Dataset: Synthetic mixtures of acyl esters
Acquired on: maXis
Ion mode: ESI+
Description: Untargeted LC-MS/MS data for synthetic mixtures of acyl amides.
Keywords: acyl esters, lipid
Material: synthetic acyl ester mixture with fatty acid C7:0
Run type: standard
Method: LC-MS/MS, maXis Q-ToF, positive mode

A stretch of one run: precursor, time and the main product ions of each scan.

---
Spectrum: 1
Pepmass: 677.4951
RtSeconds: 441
mz_array: [223.1009, 251.1259, 265.1392, 266.1432, 293.1706, 294.1772, 295.1871, 307.1916, 341.2831, 377.2680, 393.3021, 394.3000, 407.3229, 419.3130, 435.3430, 436.3473, 521.3768, 535.3943, 547.3975, 548.4020, 549.4092, 550.4146, 563.4281, 564.4318, 675.4468, 675.4987, 677.4959]
intensity_array: [14, 16, 83, 24, 75, 14, 20, 34, 20, 19, 14, 14, 23, 30, 39, 19, 30, 14, 254, 66, 59, 15, 52, 24, 14, 44, 1000]

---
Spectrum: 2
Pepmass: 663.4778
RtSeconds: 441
mz_array: [295.1893, 309.2027, 323.2295, 324.2222, 325.2034, 335.2249, 336.2191, 339.2162, 340.2172, 349.2364, 363.2524, 364.2585, 377.2657, 378.2701, 391.2800, 392.2849, 419.3178, 465.3235, 479.3385, 489.3854, 493.3492, 494.3517, 495.2643, 507.3685, 508.3637, 533.3811, 534.3837, 535.3946, 536.3872, 661.3845, 661.4373, 661.4974, 663.4799]
intensity_array: [16, 18, 22, 11, 10, 37, 11, 15, 12, 50, 77, 23, 52, 14, 42, 25, 14, 38, 18, 10, 72, 23, 12, 28, 11, 145, 71, 14, 10, 13, 15, 18, 1000]

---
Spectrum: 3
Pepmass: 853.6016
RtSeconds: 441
mz_array: [311.1461, 385.1807, 441.2824, 469.2709, 511.3255, 525.3380, 593.4032, 594.4051, 595.4092, 723.5020, 724.5056, 725.5126, 726.5117, 851.6206, 853.6018]
intensity_array: [13, 6, 6, 5, 20, 6, 94, 34, 5, 225, 115, 37, 9, 44, 1000]

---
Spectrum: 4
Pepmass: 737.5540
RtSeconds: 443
mz_array: [399.2380, 735.5048, 735.5356, 737.5536]
intensity_array: [11, 20, 19, 1000]

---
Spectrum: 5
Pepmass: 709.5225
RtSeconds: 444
mz_array: [355.2667, 391.2176, 579.4243, 580.4240, 581.4526, 706.5294, 707.4985, 707.5407, 709.5206]
intensity_array: [96, 32, 456, 81, 35, 166, 438, 519, 1000]

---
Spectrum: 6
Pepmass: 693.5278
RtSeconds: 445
mz_array: [691.5142, 693.5281]
intensity_array: [18, 1000]

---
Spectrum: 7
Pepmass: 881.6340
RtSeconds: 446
mz_array: [255.1208, 311.1470, 329.1591, 355.2675, 497.3101, 497.3525, 511.3228, 512.3344, 577.4501, 578.4534, 579.4534, 591.4540, 621.4354, 622.4501, 751.5334, 752.5380, 753.5236, 877.6613, 878.6297, 879.6207, 881.6318]
intensity_array: [11, 10, 18, 17, 39, 9, 30, 13, 24, 12, 8, 16, 16, 9, 142, 60, 14, 13, 18, 34, 1000]

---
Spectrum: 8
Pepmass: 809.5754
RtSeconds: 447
mz_array: [171.1400, 411.3253, 413.2506, 414.2589, 427.2632, 469.3235, 470.3379, 471.2554, 623.5098, 668.4836, 679.4873, 681.4951, 682.4970, 807.6000, 807.7692, 809.5789]
intensity_array: [78, 97, 309, 117, 118, 103, 102, 100, 94, 78, 114, 757, 204, 299, 205, 1000]

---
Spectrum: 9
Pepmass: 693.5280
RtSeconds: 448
mz_array: [337.2321, 368.2420, 437.2880, 549.4078, 561.4183, 690.5374, 691.5142, 693.5280]
intensity_array: [6, 6, 17, 9, 13, 26, 104, 1000]

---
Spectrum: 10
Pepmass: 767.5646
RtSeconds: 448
mz_array: [311.1422, 427.2331, 505.3587, 623.4506, 624.4535, 635.4575, 637.4648, 638.4669, 639.4728, 764.5419, 765.5447, 767.5635]
intensity_array: [9, 26, 9, 7, 12, 13, 258, 101, 26, 29, 89, 1000]

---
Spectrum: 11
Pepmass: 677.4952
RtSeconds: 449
mz_array: [179.1036, 251.1247, 309.2052, 310.2065, 321.2042, 335.2198, 336.2196, 349.2368, 355.2662, 365.1952, 377.2693, 391.2825, 392.2912, 393.2885, 405.2978, 406.3006, 407.3185, 423.2751, 451.2923, 465.3167, 466.3237, 467.3230, 475.3750, 479.3318, 480.3401, 547.3962, 548.3999, 549.4012, 550.4105, 551.4269, 552.4310, 563.4241, 564.4277, 675.5007, 677.4951]
intensity_array: [7, 12, 56, 10, 16, 37, 7, 9, 7, 7, 7, 250, 33, 14, 24, 10, 13, 8, 10, 123, 38, 9, 9, 24, 7, 168, 69, 8, 11, 99, 21, 21, 6, 11, 1000]

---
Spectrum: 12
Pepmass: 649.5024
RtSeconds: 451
mz_array: [325.1977, 339.2171, 342.3434, 363.2556, 377.2610, 423.3178, 433.3313, 434.3340, 437.3223, 451.3441, 476.3848, 489.3877, 493.3563, 520.3752, 646.5141, 649.5024]
intensity_array: [23, 26, 21, 23, 44, 31, 35, 26, 37, 29, 21, 33, 25, 23, 23, 1000]

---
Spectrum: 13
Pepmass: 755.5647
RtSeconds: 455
mz_array: [752.5773, 755.5644]
intensity_array: [6, 1000]

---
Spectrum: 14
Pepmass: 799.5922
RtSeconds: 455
mz_array: [795.5946, 796.5987, 797.5901, 799.5908]
intensity_array: [14, 25, 16, 1000]

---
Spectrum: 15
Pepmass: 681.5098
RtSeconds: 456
mz_array: [153.0888, 421.3041, 459.2651, 460.2692, 515.3105, 548.4098, 551.4126, 552.4074, 571.3939, 678.4941, 679.5082]
intensity_array: [214, 211, 586, 140, 292, 144, 503, 113, 209, 1000, 562]

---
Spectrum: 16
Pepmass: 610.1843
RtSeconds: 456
mz_array: [147.0653, 149.0455, 167.0553, 221.0849, 222.0853, 225.0433, 239.0949, 240.0960, 241.0956, 266.9987, 268.0020, 281.0506, 282.0539, 285.0102, 286.0112, 287.0083, 299.0621, 300.0632, 301.0622, 344.9776, 355.0706, 356.0705, 357.0674, 358.0691, 373.0792, 400.9849, 401.9881, 415.0345, 416.0388, 418.9952, 419.9965, 420.9925, 489.0573, 606.4776, 607.4821, 608.4815]
intensity_array: [99, 171, 175, 212, 58, 41, 399, 94, 41, 146, 35, 177, 39, 367, 104, 68, 422, 114, 67, 81, 1000, 372, 211, 52, 48, 92, 45, 118, 65, 127, 61, 35, 37, 73, 246, 62]

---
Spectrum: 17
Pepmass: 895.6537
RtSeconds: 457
mz_array: [311.1434, 313.1619, 511.3216, 525.3425, 526.3424, 605.4760, 765.5505, 766.5485, 767.5548, 891.6504, 892.6577, 893.6442, 895.6481]
intensity_array: [7, 10, 14, 28, 9, 14, 119, 49, 21, 14, 13, 10, 1000]

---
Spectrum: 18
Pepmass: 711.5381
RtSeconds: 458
mz_array: [167.1438, 243.1163, 251.1286, 435.3484, 707.5355, 708.5476, 709.4870, 709.5472, 711.5387]
intensity_array: [8, 7, 7, 7, 15, 153, 21, 81, 1000]

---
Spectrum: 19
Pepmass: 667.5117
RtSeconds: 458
mz_array: [175.0713, 221.1156, 237.1120, 249.1089, 267.1529, 295.1460, 307.1861, 308.1924, 343.1700, 352.3564, 379.2776, 536.4078, 663.4622, 664.4844, 665.5267, 667.5116]
intensity_array: [19, 17, 18, 19, 18, 19, 58, 45, 18, 19, 26, 21, 32, 321, 301, 1000]

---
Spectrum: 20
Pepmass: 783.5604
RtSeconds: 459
mz_array: [420.4222, 437.4457, 438.4478, 651.4787, 652.4843, 653.4877, 780.5719, 781.5801, 783.5601]
intensity_array: [8, 15, 5, 60, 26, 9, 15, 237, 1000]

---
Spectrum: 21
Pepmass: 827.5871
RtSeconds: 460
mz_array: [427.2658, 441.2820, 497.3389, 511.3597, 695.5093, 696.5131, 824.5915, 825.6064]
intensity_array: [29, 47, 52, 30, 178, 78, 43, 1000]

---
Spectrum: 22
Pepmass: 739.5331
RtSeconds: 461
mz_array: [609.4666, 737.5054, 737.5486, 739.5327]
intensity_array: [10, 6, 5, 1000]

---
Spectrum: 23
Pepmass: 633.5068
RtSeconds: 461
mz_array: [295.1879, 309.2041, 310.2073, 345.2753, 421.3315, 433.3317, 435.3473, 501.3920, 502.3932, 503.4036, 631.4912, 633.5015]
intensity_array: [64, 444, 80, 29, 30, 27, 28, 188, 68, 31, 1000, 176]

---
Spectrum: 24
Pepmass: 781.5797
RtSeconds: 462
mz_array: [217.1049, 420.4176, 437.4481, 441.2408, 637.4647, 649.4626, 651.4802, 652.4832, 653.4778, 778.5740, 779.5656, 781.5799]
intensity_array: [6, 13, 26, 8, 6, 7, 264, 99, 13, 14, 45, 1000]

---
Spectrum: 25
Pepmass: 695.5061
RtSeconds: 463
mz_array: [181.1594, 195.0969, 211.0955, 227.0913, 336.2210, 392.2886, 406.2985, 415.2784, 416.2863, 420.3171, 466.3159, 480.3406, 562.4186, 563.4370, 565.4434, 566.4432, 691.5049, 692.4539, 692.5179, 693.4806, 693.5131, 695.5066]
intensity_array: [7, 7, 10, 8, 9, 14, 9, 23, 12, 8, 10, 7, 13, 8, 56, 15, 11, 8, 124, 69, 70, 1000]

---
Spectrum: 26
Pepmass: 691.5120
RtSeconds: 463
mz_array: [177.1161, 197.0760, 295.1870, 309.2049, 321.2049, 323.2188, 335.2184, 363.2469, 377.2641, 391.2819, 392.2873, 395.2586, 405.2950, 407.3052, 415.2832, 419.3111, 420.3153, 437.2870, 451.3019, 465.3205, 466.3278, 479.3309, 480.3384, 493.3457, 494.3484, 561.4125, 562.4138, 565.4500, 577.4412, 631.4959, 688.4451, 689.5263, 691.5121]
intensity_array: [13, 13, 33, 16, 15, 20, 40, 16, 32, 70, 22, 27, 72, 17, 16, 57, 21, 29, 22, 51, 14, 75, 24, 32, 16, 129, 39, 41, 26, 13, 28, 34, 1000]

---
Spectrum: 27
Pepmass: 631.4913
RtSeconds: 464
mz_array: [179.1046, 295.1884, 309.2039, 310.2077, 311.2127, 323.2184, 324.2248, 337.2372, 345.2768, 433.3288, 501.3919, 502.3953, 503.4034, 589.4449, 631.4915]
intensity_array: [9, 57, 434, 76, 10, 63, 10, 11, 26, 27, 193, 76, 17, 12, 1000]

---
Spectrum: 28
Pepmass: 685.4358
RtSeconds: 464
mz_array: [685.4355]
intensity_array: [1000]

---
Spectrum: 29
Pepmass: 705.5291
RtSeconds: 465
mz_array: [177.1103, 267.1599, 307.1909, 308.1971, 321.2044, 335.2174, 367.2353, 393.3030, 407.3139, 419.3226, 420.3210, 437.2840, 451.3021, 461.3687, 495.2655, 507.3619, 521.3845, 549.4109, 550.4200, 551.3308, 563.4312, 565.4341, 575.4264, 576.4325, 577.4353, 607.3916, 663.4527, 669.4637, 686.4625, 687.4741, 702.4252, 703.5764, 705.5279]
intensity_array: [18, 32, 24, 16, 58, 22, 18, 27, 45, 16, 17, 28, 16, 18, 33, 18, 45, 39, 20, 34, 81, 17, 59, 48, 18, 48, 58, 19, 26, 105, 28, 98, 1000]

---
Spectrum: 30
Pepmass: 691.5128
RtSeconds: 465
mz_array: [181.0833, 267.1569, 309.2035, 323.2179, 335.2202, 336.2264, 337.2377, 349.2333, 363.2552, 377.2698, 379.2875, 391.2841, 405.2966, 419.3189, 423.2728, 437.2871, 447.3411, 465.3177, 479.3336, 480.3349, 493.3527, 494.3591, 507.3722, 561.4103, 562.4209, 565.4464, 566.4477, 577.4465, 687.4430, 688.4460, 689.4492, 689.5336, 691.5129]
intensity_array: [17, 31, 17, 19, 43, 23, 17, 20, 66, 55, 25, 48, 62, 26, 27, 25, 32, 30, 29, 19, 75, 17, 17, 99, 38, 238, 17, 26, 95, 397, 109, 38, 1000]

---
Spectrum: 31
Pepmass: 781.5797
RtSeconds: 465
mz_array: [407.3119, 420.4249, 437.4482, 495.2609, 525.3442, 551.3304, 623.4470, 651.4805, 652.4815, 777.5561, 778.5830, 779.5798, 781.5858]
intensity_array: [54, 53, 67, 39, 79, 51, 40, 125, 38, 42, 65, 63, 1000]

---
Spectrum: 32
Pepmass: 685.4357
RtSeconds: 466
mz_array: [683.5195, 685.4357]
intensity_array: [5, 1000]

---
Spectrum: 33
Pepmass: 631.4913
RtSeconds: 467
mz_array: [147.1188, 245.2258, 263.2367, 276.2296, 323.2171, 337.2349, 338.2378, 433.3285, 434.3302, 443.2116, 501.3914, 502.3952, 503.4040, 563.4639, 629.5179, 631.4913]
intensity_array: [20, 11, 14, 11, 9, 128, 37, 50, 19, 9, 354, 120, 21, 16, 11, 1000]

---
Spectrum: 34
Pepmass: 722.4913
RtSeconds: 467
mz_array: [171.1364, 351.1763, 439.2062, 440.2055, 495.2672, 496.2677, 497.2747, 551.3292, 552.3331, 553.3326, 607.3896, 608.3945, 609.3900, 663.4574, 664.4576, 665.4543, 685.4359, 686.4393, 686.5001, 719.5641, 720.5348]
intensity_array: [33, 28, 188, 45, 837, 230, 46, 1000, 373, 97, 875, 393, 83, 514, 197, 46, 950, 263, 29, 135, 44]

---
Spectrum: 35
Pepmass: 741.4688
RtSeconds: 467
mz_array: [173.0778, 439.2038, 440.2098, 477.3948, 495.2642, 496.2733, 497.2684, 551.3307, 552.3380, 591.4617, 594.4429, 607.3928, 608.3932, 608.4623, 609.4045, 609.4650, 663.4552, 664.4586, 665.4583, 737.5569, 738.5586, 739.5635]
intensity_array: [67, 135, 72, 181, 838, 287, 73, 1000, 174, 58, 108, 906, 439, 169, 66, 97, 729, 174, 98, 167, 647, 565]

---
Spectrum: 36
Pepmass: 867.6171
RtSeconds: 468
mz_array: [295.1488, 297.1648, 591.4529, 592.4739, 737.5173, 738.5270, 865.6452, 867.6169]
intensity_array: [75, 44, 77, 42, 223, 114, 127, 1000]

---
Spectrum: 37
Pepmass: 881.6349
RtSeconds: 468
mz_array: [311.1506, 312.1523, 313.1628, 329.1564, 591.4645, 609.4292, 621.4349, 622.4468, 748.5638, 751.5352, 752.5355, 753.4727, 753.5436, 878.6489, 879.6512, 881.6340]
intensity_array: [22, 18, 21, 14, 33, 14, 79, 14, 11, 223, 96, 11, 34, 56, 54, 1000]

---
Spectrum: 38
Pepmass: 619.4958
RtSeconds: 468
mz_array: [295.1892, 296.1930, 297.1949, 347.2950, 477.9919, 489.3929, 490.3986, 540.0040, 577.4430, 619.4917]
intensity_array: [694, 123, 17, 20, 28, 66, 15, 40, 15, 1000]

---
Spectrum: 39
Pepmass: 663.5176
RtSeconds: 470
mz_array: [377.2681, 381.2584, 383.1422, 391.2782, 392.2849, 395.2770, 396.2826, 434.3309, 437.3276, 439.2030, 440.2142, 447.3489, 451.3425, 461.3597, 465.3592, 475.3756, 479.3797, 489.3886, 493.3890, 495.2659, 496.2637, 503.3994, 551.3315, 552.3306, 553.3403, 607.3905, 608.3990, 661.5073, 663.5176]
intensity_array: [31, 26, 15, 50, 20, 50, 22, 16, 20, 81, 22, 42, 18, 39, 28, 17, 23, 21, 22, 169, 51, 26, 94, 55, 15, 49, 28, 16, 1000]

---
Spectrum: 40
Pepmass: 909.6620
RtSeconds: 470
mz_array: [341.1627, 539.3563, 779.5639, 780.5677, 907.6501, 907.6836, 909.6619]
intensity_array: [21, 28, 165, 37, 21, 25, 1000]
